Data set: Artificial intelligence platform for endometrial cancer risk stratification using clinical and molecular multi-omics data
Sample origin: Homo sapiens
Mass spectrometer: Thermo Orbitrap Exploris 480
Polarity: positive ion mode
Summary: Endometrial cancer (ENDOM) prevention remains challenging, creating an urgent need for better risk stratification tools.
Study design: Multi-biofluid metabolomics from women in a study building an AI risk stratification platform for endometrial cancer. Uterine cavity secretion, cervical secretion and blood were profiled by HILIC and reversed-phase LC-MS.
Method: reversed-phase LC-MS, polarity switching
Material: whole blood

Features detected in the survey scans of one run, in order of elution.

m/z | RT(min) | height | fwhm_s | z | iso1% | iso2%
253.109 | 5.10 | 1.3e6 | 5 | 2 | 20 | -
317.040 | 5.10 | 1.0e6 | 4 | - | - | -
254.107 | 5.10 | 8.4e5 | 5 | - | - | -
511.061 | 5.10 | 4.9e5 | 3 | - | - | -
339.021 | 5.10 | 4.6e5 | 3 | - | - | -
300.142 | 5.10 | 4.4e5 | 11 | - | - | -
197.081 | 5.11 | 1.3e6 | 4 | - | - | -
504.207 | 5.11 | 1.1e6 | 3 | - | - | -
509.163 | 5.11 | 1.0e6 | 5 | - | - | -
505.210 | 5.11 | 6.7e5 | 5 | - | - | -
89.060 | 5.12 | 8.1e5 | 5 | - | - | -
107.070 | 5.12 | 7.3e5 | 5 | - | - | -
695.342 | 5.13 | 1.2e6 | 4 | 1 | 46 | -
163.133 | 5.13 | 9.7e5 | 5 | - | - | -
99.512 | 5.13 | 8.9e5 | 103 | - | - | -
330.227 | 5.13 | 6.3e5 | 5 | 1 | 21 | -
131.049 | 5.13 | 4.8e5 | 5 | - | - | -
283.108 | 5.15 | 1.2e6 | 5 | - | - | -
655.813 | 5.15 | 4.2e5 | 3 | - | - | -
204.105 | 5.16 | 1.4e6 | 3 | - | - | -
319.128 | 5.16 | 4.6e5 | 5 | - | - | -
302.102 | 5.17 | 3.1e6 | 4 | 1 | 20 | -
341.110 | 5.17 | 2.5e6 | 4 | 1 | 19 | -
585.270 | 5.17 | 9.3e5 | 4 | 1 | 41 | -
255.113 | 5.17 | 6.6e5 | 8 | - | - | -
363.092 | 5.17 | 5.5e5 | 4 | - | - | -
102.091 | 5.18 | 3.0e6 | 6 | - | - | -
248.960 | 5.18 | 6.3e5 | 10 | - | - | -
252.157 | 5.18 | 4.2e5 | 5 | - | - | -
245.101 | 5.18 | 4.2e5 | 10 | - | - | -
232.985 | 5.19 | 4.8e6 | 10 | 1 | 9 | 5
946.011 | 5.19 | 6.2e5 | 4 | 2 | 92 | -
74.060 | 5.20 | 5.3e6 | 8 | - | - | -
361.139 | 5.20 | 9.4e5 | 4 | - | - | -
631.010 | 5.20 | 5.9e5 | 4 | 3 | 97 | -
779.609 | 5.20 | 5.3e5 | 5 | - | - | -
169.049 | 5.21 | 9.3e5 | 4 | - | - | -
266.034 | 5.21 | 6.0e5 | 4 | - | - | -
255.157 | 5.21 | 5.8e5 | 6 | - | - | -
104.992 | 5.22 | 2.5e6 | 5 | - | - | -
213.013 | 5.22 | 1.9e6 | 4 | 1 | 9 | -
389.122 | 5.23 | 1.7e6 | 4 | 1 | 19 | -
146.060 | 5.23 | 6.1e5 | 10 | - | - | -
76.076 | 5.25 | 1.1e6 | 51 | - | - | -
285.167 | 5.25 | 4.8e5 | 3 | - | - | -
74.060 | 5.26 | 5.4e6 | 4 | - | - | -
98.975 | 5.26 | 5.3e6 | 3 | 1 | 3 | -
104.992 | 5.26 | 3.4e6 | 7 | - | - | -
389.973 | 5.26 | 3.2e6 | 194 | - | - | -
310.201 | 5.26 | 2.9e6 | 7 | 1 | 19 | -
315.080 | 5.26 | 2.6e6 | 3 | - | - | -
82.537 | 5.26 | 2.5e6 | 3 | - | - | -
70.013 | 5.26 | 2.1e6 | 21 | - | - | -
337.062 | 5.26 | 1.3e6 | 7 | - | - | -
80.948 | 5.26 | 1.3e6 | 5 | - | - | -
118.086 | 5.26 | 1.2e6 | 5 | - | - | -
293.098 | 5.26 | 9.3e5 | 4 | - | - | -
135.003 | 5.26 | 8.6e5 | 5 | - | - | -
405.947 | 5.26 | 6.1e5 | 12 | - | - | -
359.044 | 5.26 | 6.1e5 | 3 | - | - | -
244.954 | 5.26 | 5.7e5 | 5 | - | - | -
271.019 | 5.26 | 5.3e5 | 4 | - | - | -
181.023 | 5.26 | 5.1e5 | 3 | - | - | -
82.945 | 5.26 | 4.5e5 | 5 | - | - | -
406.151 | 5.27 | 1.1e6 | 5 | 1 | 20 | -
591.317 | 5.27 | 9.6e5 | 4 | 1 | 46 | -
102.091 | 5.28 | 3.7e6 | 7 | - | - | -
234.206 | 5.28 | 1.2e6 | 3 | - | - | -
589.302 | 5.29 | 7.7e5 | 4 | 1 | 38 | -
300.217 | 5.29 | 7.4e5 | 4 | 1 | 22 | -
98.975 | 5.30 | 4.5e6 | 10 | 1 | 3 | -
698.786 | 5.30 | 8.4e5 | 6 | 2 | 79 | -
302.102 | 5.31 | 3.0e6 | 4 | 1 | 16 | -
341.111 | 5.31 | 1.6e6 | 4 | 1 | 21 | -
567.277 | 5.31 | 7.6e5 | 4 | 1 | 37 | -
363.092 | 5.31 | 5.0e5 | 4 | - | - | -
102.091 | 5.32 | 3.4e6 | 3 | - | - | -
79.018 | 5.32 | 2.9e6 | 3 | - | - | -
301.075 | 5.32 | 1.8e6 | 3 | 1 | 15 | -
119.126 | 5.32 | 1.4e6 | 9 | - | - | -
220.035 | 5.33 | 3.8e6 | 3 | 1 | 10 | -
90.526 | 5.33 | 2.1e6 | 33 | - | - | -
718.866 | 5.33 | 9.9e5 | 5 | 2 | 78 | -
176.071 | 5.33 | 7.6e5 | 4 | - | - | -
130.065 | 5.33 | 6.7e5 | 3 | - | - | -
447.932 | 5.33 | 4.2e5 | 3 | - | - | -
345.097 | 5.36 | 4.5e5 | 4 | - | - | -
315.080 | 5.37 | 1.8e6 | 4 | 1 | 9 | -
349.129 | 5.37 | 1.4e6 | 3 | 1 | 16 | -
389.122 | 5.37 | 1.1e6 | 6 | 1 | 22 | -
293.098 | 5.37 | 7.9e5 | 5 | - | - | -
483.146 | 5.37 | 4.2e5 | 7 | - | - | -
149.060 | 5.38 | 5.9e5 | 4 | - | - | -
102.091 | 5.39 | 3.7e6 | 11 | - | - | -
587.244 | 5.39 | 1.2e6 | 7 | 1 | 31 | -
203.066 | 5.39 | 4.6e5 | 4 | - | - | -
333.144 | 5.40 | 5.1e5 | 3 | - | - | -
367.140 | 5.41 | 5.1e6 | 5 | 1 | 20 | -
82.537 | 5.41 | 2.4e6 | 5 | - | - | -
317.189 | 5.41 | 1.3e6 | 4 | 1 | 22 | -
167.008 | 5.41 | 1.1e6 | 14 | - | - | -
363.217 | 5.41 | 1.1e6 | 4 | 1 | 25 | -
193.131 | 5.42 | 2.4e6 | 4 | 1 | 11 | 6
89.071 | 5.42 | 1.5e6 | 4 | - | - | -
220.028 | 5.42 | 8.9e5 | 13 | - | - | -
295.206 | 5.42 | 6.2e5 | 5 | - | - | -
72.044 | 5.42 | 5.8e5 | 4 | - | - | -
271.166 | 5.43 | 1.0e6 | 5 | 1 | 15 | -
293.148 | 5.43 | 1.0e6 | 4 | - | - | -
429.173 | 5.43 | 5.3e5 | 7 | - | - | -
458.202 | 5.43 | 4.9e5 | 3 | - | - | -
267.121 | 5.43 | 4.3e5 | 9 | - | - | -
565.262 | 5.45 | 1.9e6 | 7 | 1 | 41 | 9
233.076 | 5.45 | 1.4e6 | 4 | - | - | -
313.216 | 5.45 | 1.1e6 | 5 | 1 | 25 | -
365.232 | 5.45 | 6.1e5 | 3 | - | - | -
343.086 | 5.45 | 5.5e5 | 3 | - | - | -
255.058 | 5.45 | 5.4e5 | 3 | - | - | -
331.227 | 5.46 | 1.8e6 | 4 | 1 | 34 | -
74.060 | 5.48 | 6.1e6 | 12 | - | - | -
167.070 | 5.48 | 5.5e5 | 3 | - | - | -
219.174 | 5.49 | 1.5e6 | 4 | - | - | -
288.160 | 5.49 | 8.4e5 | 4 | - | - | -
406.151 | 5.50 | 5.0e5 | 3 | - | - | -
464.192 | 5.51 | 1.6e6 | 5 | 1 | 35 | -
80.050 | 5.51 | 1.6e6 | 156 | - | - | -
486.173 | 5.51 | 4.8e5 | 5 | - | - | -
88.023 | 5.52 | 7.9e5 | 33 | - | - | -
469.204 | 5.52 | 4.3e5 | 4 | - | - | -
300.217 | 5.54 | 5.5e5 | 5 | - | - | -
283.108 | 5.55 | 5.5e5 | 5 | - | - | -
367.140 | 5.56 | 2.8e6 | 4 | 1 | 21 | -
349.129 | 5.56 | 1.5e6 | 4 | 1 | 24 | -
389.122 | 5.56 | 1.3e6 | 4 | 1 | 23 | -
466.197 | 5.56 | 4.1e5 | 3 | - | - | -
333.144 | 5.57 | 1.3e6 | 4 | - | - | -
349.140 | 5.57 | 8.1e5 | 5 | - | - | -
231.113 | 5.57 | 4.8e5 | 3 | - | - | -
366.139 | 5.57 | 4.1e5 | 4 | - | - | -
347.222 | 5.58 | 3.2e6 | 3 | 1 | 22 | -
563.246 | 5.58 | 2.7e6 | 3 | 1 | 25 | -
439.164 | 5.58 | 1.8e6 | 4 | 1 | 27 | 39
585.228 | 5.58 | 1.8e6 | 3 | 1 | 28 | -
329.211 | 5.58 | 1.6e6 | 4 | - | - | -
558.291 | 5.58 | 1.1e6 | 4 | - | - | -
365.232 | 5.58 | 9.8e5 | 4 | 1 | 26 | -
617.260 | 5.59 | 2.1e6 | 7 | 1 | 42 | -
312.217 | 5.59 | 1.4e6 | 4 | - | - | -
639.242 | 5.59 | 6.2e5 | 7 | - | - | -
453.151 | 5.60 | 2.0e6 | 3 | - | - | -
357.088 | 5.62 | 2.2e6 | 3 | 1 | 14 | -
160.042 | 5.62 | 2.1e6 | 3 | 1 | 16 | -
176.071 | 5.62 | 2.1e6 | 4 | - | - | -
198.149 | 5.62 | 1.3e6 | 4 | - | - | -
238.142 | 5.62 | 1.2e6 | 3 | - | - | -
288.160 | 5.62 | 1.1e6 | 4 | - | - | -
335.106 | 5.62 | 7.0e5 | 3 | - | - | -
571.249 | 5.62 | 4.9e5 | 3 | - | - | -
361.201 | 5.63 | 4.6e6 | 3 | 1 | 23 | -
267.123 | 5.63 | 9.4e5 | 4 | - | - | -
418.143 | 5.63 | 6.3e5 | 4 | - | - | -
307.115 | 5.63 | 4.8e5 | 3 | - | - | -
455.140 | 5.65 | 5.3e5 | 3 | - | - | -
163.039 | 5.66 | 1.3e6 | 3 | - | - | -
496.208 | 5.67 | 1.3e6 | 4 | - | - | -
539.283 | 5.67 | 7.1e5 | 3 | - | - | -
303.134 | 5.68 | 6.6e5 | 3 | - | - | -
249.158 | 5.68 | 4.9e5 | 3 | - | - | -
312.217 | 5.69 | 1.4e6 | 5 | - | - | -
244.986 | 5.69 | 9.6e5 | 5 | - | - | -
474.951 | 5.70 | 4.3e5 | 20 | - | - | -
83.060 | 5.70 | 4.1e5 | 35 | - | - | -
453.152 | 5.71 | 1.5e6 | 3 | - | - | -
227.212 | 5.71 | 9.9e5 | 4 | - | - | -
327.195 | 5.71 | 6.7e5 | 3 | - | - | -
310.210 | 5.72 | 1.1e6 | 3 | - | - | -
250.178 | 5.72 | 1.1e6 | 3 | - | - | -
210.185 | 5.73 | 9.9e5 | 4 | - | - | -
349.140 | 5.73 | 7.6e5 | 5 | - | - | -
570.310 | 5.73 | 7.4e5 | 3 | - | - | -
332.243 | 5.74 | 3.2e6 | 7 | 1 | 25 | -
302.233 | 5.74 | 9.3e5 | 7 | - | - | -
268.225 | 5.74 | 6.1e5 | 3 | - | - | -
353.187 | 5.76 | 2.8e6 | 5 | - | - | -
211.094 | 5.76 | 8.8e5 | 4 | - | - | -
442.161 | 5.76 | 7.1e5 | 4 | - | - | -
375.169 | 5.77 | 6.8e5 | 4 | - | - | -
617.260 | 5.77 | 4.3e5 | 5 | - | - | -
117.102 | 5.77 | 4.2e5 | 37 | - | - | -
234.050 | 5.78 | 1.9e6 | 3 | - | - | -
315.134 | 5.78 | 1.8e6 | 5 | - | - | -
190.086 | 5.78 | 6.2e5 | 3 | - | - | -
430.269 | 5.79 | 6.6e5 | 3 | - | - | -
496.208 | 5.79 | 6.0e5 | 3 | - | - | -
205.081 | 5.88 | 1.1e6 | 3 | - | - | -
268.189 | 5.89 | 6.2e5 | 7 | - | - | -
617.260 | 5.91 | 9.6e5 | 5 | - | - | -
187.126 | 5.91 | 8.5e5 | 3 | - | - | -
490.207 | 5.91 | 7.4e5 | 5 | - | - | -
338.232 | 5.92 | 7.0e5 | 6 | - | - | -
471.013 | 5.93 | 1.2e6 | 3 | - | - | -
262.975 | 5.93 | 7.0e5 | 3 | - | - | -
695.026 | 5.93 | 5.8e5 | 4 | - | - | -
197.081 | 5.94 | 2.1e6 | 4 | - | - | -
551.210 | 5.94 | 1.7e6 | 3 | - | - | -
546.255 | 5.94 | 9.7e5 | 4 | - | - | -
615.244 | 5.95 | 8.8e5 | 19 | - | - | -
236.927 | 5.97 | 2.1e6 | 6 | - | - | -
429.132 | 5.97 | 1.0e6 | 4 | - | - | -
234.930 | 5.98 | 3.1e6 | 7 | - | - | -
439.164 | 5.98 | 2.0e6 | 3 | - | - | -
565.261 | 5.98 | 1.5e6 | 3 | - | - | -
331.226 | 5.98 | 1.1e6 | 3 | - | - | -
421.154 | 5.98 | 9.5e5 | 3 | - | - | -
461.146 | 5.98 | 6.3e5 | 3 | - | - | -
441.161 | 5.98 | 5.9e5 | 3 | - | - | -
87.044 | 5.99 | 1.3e6 | 4 | - | - | -
387.145 | 5.99 | 1.3e6 | 3 | - | - | -
404.172 | 5.99 | 9.0e5 | 3 | - | - | -
227.125 | 5.99 | 8.9e5 | 3 | - | - | -
336.214 | 5.99 | 4.7e5 | 3 | - | - | -
315.134 | 6.01 | 3.9e6 | 4 | - | - | -
212.164 | 6.01 | 2.3e6 | 3 | - | - | -
252.157 | 6.01 | 1.9e6 | 3 | - | - | -
541.298 | 6.02 | 6.7e5 | 3 | - | - | -
282.057 | 6.03 | 2.5e6 | 4 | - | - | -
304.039 | 6.03 | 5.7e5 | 3 | - | - | -
263.173 | 6.04 | 3.0e6 | 3 | - | - | -
241.191 | 6.04 | 2.1e6 | 3 | - | - | -
631.240 | 6.04 | 1.2e6 | 6 | 1 | 29 | -
214.180 | 6.04 | 4.8e5 | 3 | - | - | -
358.258 | 6.05 | 1.5e6 | 3 | - | - | -
471.176 | 6.05 | 1.5e6 | 3 | - | - | -
303.196 | 6.05 | 5.2e5 | 3 | - | - | -
399.012 | 6.07 | 1.0e6 | 3 | - | - | -
203.065 | 6.07 | 9.2e5 | 5 | - | - | -
217.081 | 6.07 | 6.1e5 | 3 | - | - | -
649.250 | 6.07 | 4.9e5 | 14 | - | - | -
355.048 | 6.08 | 8.3e5 | 5 | - | - | -
321.121 | 6.08 | 8.0e5 | 3 | - | - | -
317.149 | 6.08 | 5.9e5 | 4 | - | - | -
216.196 | 6.09 | 5.2e6 | 3 | 1 | 10 | -
198.185 | 6.09 | 2.8e6 | 3 | - | - | -
181.159 | 6.09 | 1.5e6 | 3 | - | - | -
163.148 | 6.09 | 1.2e6 | 3 | - | - | -
190.126 | 6.09 | 1.1e6 | 5 | - | - | -
223.133 | 6.09 | 9.2e5 | 3 | - | - | -
199.169 | 6.09 | 4.9e5 | 3 | - | - | -
275.092 | 6.09 | 4.6e5 | 3 | - | - | -
404.172 | 6.10 | 6.3e5 | 3 | - | - | -
212.020 | 6.11 | 5.1e6 | 4 | 1 | 10 | 9
195.102 | 6.11 | 2.8e6 | 3 | - | - | -
277.105 | 6.11 | 2.3e6 | 4 | - | - | -
237.112 | 6.11 | 1.7e6 | 3 | - | - | -
387.145 | 6.11 | 1.2e6 | 3 | - | - | -
255.123 | 6.11 | 5.5e5 | 3 | - | - | -
311.269 | 6.11 | 5.1e5 | 5 | - | - | -
599.250 | 6.12 | 4.7e6 | 6 | 1 | 40 | -
262.982 | 6.12 | 5.3e5 | 21 | - | - | -
621.232 | 6.13 | 1.0e6 | 6 | 1 | 38 | -
587.244 | 6.13 | 6.6e5 | 3 | - | - | -
565.262 | 6.14 | 1.8e6 | 4 | 1 | 29 | -
560.306 | 6.14 | 1.1e6 | 3 | - | - | -
313.216 | 6.14 | 5.0e5 | 4 | - | - | -
555.277 | 6.14 | 4.5e5 | 3 | - | - | -
601.265 | 6.15 | 2.1e6 | 9 | 1 | 38 | -
267.123 | 6.15 | 1.8e6 | 5 | - | - | -
471.176 | 6.15 | 9.3e5 | 5 | - | - | -
623.247 | 6.15 | 8.5e5 | 5 | - | - | -
648.335 | 6.15 | 7.2e5 | 6 | - | - | -
430.295 | 6.15 | 4.6e5 | 7 | - | - | -
414.300 | 6.16 | 8.7e5 | 5 | - | - | -
315.134 | 6.18 | 4.0e6 | 6 | 1 | 22 | -
347.221 | 6.18 | 8.7e5 | 5 | - | - | -
563.246 | 6.18 | 7.8e5 | 4 | - | - | -
329.211 | 6.18 | 5.4e5 | 4 | - | - | -
617.260 | 6.19 | 5.1e5 | 10 | - | - | -
309.107 | 6.20 | 5.1e5 | 3 | - | - | -
300.142 | 6.21 | 1.4e6 | 13 | - | - | -
615.245 | 6.21 | 8.7e5 | 7 | 1 | 48 | -
317.150 | 6.21 | 5.1e5 | 4 | - | - | -
422.100 | 6.22 | 8.7e5 | 3 | - | - | -
259.001 | 6.22 | 8.7e5 | 4 | - | - | -
236.162 | 6.22 | 8.2e5 | 5 | - | - | -
274.184 | 6.22 | 5.0e5 | 7 | - | - | -
205.081 | 6.22 | 4.1e5 | 3 | - | - | -
499.064 | 6.23 | 6.7e5 | 7 | - | - | -
214.180 | 6.23 | 5.4e5 | 4 | - | - | -
295.151 | 6.23 | 4.8e5 | 3 | - | - | -
137.060 | 6.23 | 4.1e5 | 6 | - | - | -
607.252 | 6.24 | 1.7e6 | 4 | 1 | 40 | -
462.267 | 6.24 | 5.0e5 | 5 | - | - | -
439.121 | 6.24 | 4.4e5 | 6 | - | - | -
340.248 | 6.25 | 7.6e5 | 4 | - | - | -
301.118 | 6.29 | 1.5e6 | 14 | - | - | -
592.369 | 6.29 | 4.4e5 | 3 | - | - | -
412.284 | 6.31 | 1.1e6 | 6 | - | - | -
232.137 | 6.31 | 4.8e5 | 5 | - | - | -
199.180 | 6.32 | 1.4e6 | 3 | - | - | -
338.230 | 6.32 | 1.0e6 | 5 | - | - | -
267.123 | 6.32 | 8.8e5 | 6 | - | - | -
254.173 | 6.32 | 5.3e5 | 3 | - | - | -
296.256 | 6.34 | 2.2e6 | 4 | - | - | -
318.300 | 6.34 | 1.5e6 | 3 | - | - | -
223.169 | 6.34 | 6.7e5 | 3 | - | - | -
195.123 | 6.34 | 5.5e5 | 15 | - | - | -
439.193 | 6.34 | 5.3e5 | 5 | - | - | -
180.175 | 6.35 | 5.1e6 | 4 | 1 | 12 | -
288.155 | 6.35 | 3.6e6 | 4 | 1 | 12 | -
665.245 | 6.35 | 2.4e6 | 4 | 1 | 45 | -
181.159 | 6.35 | 2.0e6 | 3 | - | - | -
286.238 | 6.35 | 1.2e6 | 3 | - | - | -
245.175 | 6.35 | 1.1e6 | 3 | - | - | -
687.226 | 6.35 | 9.2e5 | 4 | - | - | -
173.132 | 6.35 | 8.5e5 | 3 | - | - | -
209.153 | 6.35 | 7.9e5 | 3 | - | - | -
282.147 | 6.35 | 7.2e5 | 3 | - | - | -
227.164 | 6.35 | 6.5e5 | 3 | - | - | -
333.206 | 6.35 | 6.3e5 | 3 | - | - | -
268.227 | 6.35 | 6.2e5 | 3 | - | - | -
114.091 | 6.35 | 4.6e5 | 90 | - | - | -
121.101 | 6.35 | 4.5e5 | 5 | - | - | -
100.076 | 6.35 | 4.2e5 | 36 | - | - | -
631.239 | 6.36 | 3.9e6 | 5 | 1 | 35 | -
84.081 | 6.36 | 2.4e6 | 86 | - | - | -
163.148 | 6.36 | 2.0e6 | 4 | - | - | -
95.086 | 6.36 | 1.6e6 | 4 | - | - | -
208.169 | 6.36 | 1.2e6 | 3 | - | - | -
653.221 | 6.36 | 8.6e5 | 5 | - | - | -
223.133 | 6.36 | 7.5e5 | 5 | - | - | -
647.234 | 6.36 | 5.6e5 | 15 | - | - | -
91.054 | 6.36 | 4.6e5 | 8 | - | - | -
228.196 | 6.37 | 5.7e6 | 4 | 1 | 15 | -
256.191 | 6.37 | 2.1e6 | 3 | - | - | -
175.148 | 6.37 | 1.2e6 | 3 | - | - | -
211.169 | 6.37 | 1.0e6 | 4 | - | - | -
293.163 | 6.37 | 9.2e5 | 4 | - | - | -
109.101 | 6.37 | 8.2e5 | 6 | - | - | -
284.973 | 6.38 | 5.3e5 | 25 | - | - | -
290.296 | 6.38 | 4.8e5 | 3 | - | - | -
423.169 | 6.40 | 1.5e6 | 4 | - | - | -
529.262 | 6.40 | 5.9e5 | 3 | - | - | -
425.166 | 6.40 | 5.6e5 | 3 | - | - | -
539.282 | 6.40 | 5.2e5 | 3 | - | - | -
298.201 | 6.41 | 1.6e6 | 3 | - | - | -
342.165 | 6.41 | 6.3e5 | 3 | - | - | -
225.196 | 6.41 | 4.4e5 | 5 | - | - | -
340.248 | 6.42 | 1.6e6 | 7 | 1 | 27 | -
320.183 | 6.42 | 1.4e6 | 5 | - | - | -
640.369 | 6.43 | 4.3e5 | 3 | - | - | -
80.948 | 6.43 | 4.3e5 | 11 | - | - | -
138.055 | 6.43 | 4.1e5 | 4 | - | - | -
601.265 | 6.44 | 1.1e6 | 5 | - | - | -
194.117 | 6.44 | 5.2e5 | 3 | - | - | -
72.081 | 6.45 | 3.0e6 | 60 | - | - | -
623.247 | 6.45 | 4.1e5 | 4 | - | - | -
149.023 | 6.46 | 1.7e6 | 3 | - | - | -
430.295 | 6.46 | 1.6e6 | 4 | - | - | -
597.234 | 6.46 | 1.2e6 | 5 | 1 | 34 | -
459.179 | 6.46 | 1.1e6 | 5 | - | - | -
488.298 | 6.46 | 9.8e5 | 4 | - | - | -
412.284 | 6.46 | 9.8e5 | 5 | - | - | -
415.152 | 6.46 | 9.1e5 | 5 | - | - | -
200.237 | 6.47 | 3.2e6 | 4 | 1 | 13 | -
255.159 | 6.47 | 8.6e5 | 7 | - | - | -
314.142 | 6.47 | 6.9e5 | 3 | - | - | -
177.055 | 6.47 | 6.4e5 | 3 | - | - | -
164.920 | 6.47 | 5.1e5 | 6 | - | - | -
237.149 | 6.48 | 2.4e6 | 7 | 1 | 16 | -
186.222 | 6.48 | 1.7e6 | 3 | - | - | -
368.316 | 6.48 | 1.1e6 | 4 | - | - | -
178.123 | 6.48 | 6.9e5 | 3 | - | - | -
265.189 | 6.48 | 5.8e5 | 7 | - | - | -
310.272 | 6.49 | 1.4e6 | 4 | - | - | -
330.264 | 6.49 | 1.2e6 | 4 | - | - | -
243.207 | 6.49 | 5.6e5 | 7 | - | - | -
282.075 | 6.49 | 4.7e5 | 3 | - | - | -
354.300 | 6.51 | 7.2e5 | 3 | - | - | -
279.094 | 6.51 | 4.6e5 | 3 | - | - | -
633.255 | 6.52 | 8.1e5 | 6 | - | - | -
353.230 | 6.53 | 6.9e5 | 5 | - | - | -
681.239 | 6.54 | 1.6e6 | 4 | 1 | 35 | -
384.274 | 6.54 | 1.1e6 | 6 | - | - | -
214.253 | 6.54 | 1.0e6 | 5 | - | - | -
474.951 | 6.54 | 6.1e5 | 43 | - | - | -
102.132 | 6.54 | 4.3e5 | 7 | - | - | -
244.264 | 6.55 | 5.4e6 | 5 | 1 | 17 | -
272.259 | 6.55 | 1.7e6 | 4 | - | - | -
430.316 | 6.55 | 1.1e6 | 4 | - | - | -
254.248 | 6.55 | 9.7e5 | 4 | - | - | -
107.967 | 6.55 | 7.9e5 | 30 | - | - | -
360.274 | 6.56 | 1.1e6 | 7 | - | - | -
366.264 | 6.57 | 1.2e6 | 5 | - | - | -
217.122 | 6.57 | 6.4e5 | 3 | - | - | -
454.292 | 6.57 | 5.8e5 | 4 | - | - | -
123.117 | 6.57 | 4.4e5 | 19 | - | - | -
193.159 | 6.58 | 1.8e6 | 3 | - | - | -
175.148 | 6.58 | 1.6e6 | 4 | - | - | -
211.169 | 6.58 | 1.5e6 | 4 | - | - | -
95.086 | 6.58 | 1.0e6 | 5 | - | - | -
